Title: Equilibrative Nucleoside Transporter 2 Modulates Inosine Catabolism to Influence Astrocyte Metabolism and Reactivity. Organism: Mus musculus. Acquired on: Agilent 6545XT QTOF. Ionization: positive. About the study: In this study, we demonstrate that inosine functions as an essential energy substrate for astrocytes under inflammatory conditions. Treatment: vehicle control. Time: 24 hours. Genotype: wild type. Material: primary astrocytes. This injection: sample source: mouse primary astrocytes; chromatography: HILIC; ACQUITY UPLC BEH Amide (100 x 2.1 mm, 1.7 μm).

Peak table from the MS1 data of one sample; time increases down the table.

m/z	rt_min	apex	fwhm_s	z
202.927	2.16	5.2e2	4	-
83.085	2.16	5.0e2	13	-
402.233	2.16	2.9e2	3	-
318.938	2.16	2.5e2	3	-
153.091	2.17	6.9e2	35	-
199.982	2.17	4.1e2	19	-
153.138	2.17	3.5e2	4	-
142.122	2.17	3.3e2	8	-
71.086	2.17	3.0e2	4	-
165.090	2.18	4.1e2	6	-
125.060	2.18	3.6e2	3	-
376.257	2.18	3.4e2	5	-
229.154	2.18	3.0e2	4	-
196.168	2.18	2.6e2	3	-
80.948	2.19	9.0e2	13	-
96.922	2.19	7.6e2	11	-
427.376	2.19	6.2e2	38	-
165.054	2.19	4.0e2	14	-
57.034	2.19	4.0e2	6	-
166.060	2.19	2.5e2	7	-
73.011	2.20	1.4e3	5	-
315.111	2.20	1.1e3	5	-
85.028	2.20	1.0e3	10	-
157.043	2.20	7.0e2	5	-
90.037	2.20	6.8e2	4	-
137.070	2.20	5.4e2	7	-
112.022	2.20	5.2e2	3	-
239.046	2.20	5.0e2	4	-
171.059	2.20	4.9e2	5	-
56.049	2.20	1.5e3	5	-
170.044	2.20	1.2e3	5	-
86.990	2.20	1.1e3	5	-
70.065	2.20	1.1e3	8	-
102.055	2.20	1.0e3	6	-
183.076	2.20	9.2e2	6	-
167.089	2.20	4.5e2	5	-
139.032	2.20	4.4e2	3	-
89.042	2.20	4.1e2	9	-
82.945	2.20	3.7e2	9	-
96.044	2.20	3.6e2	5	-
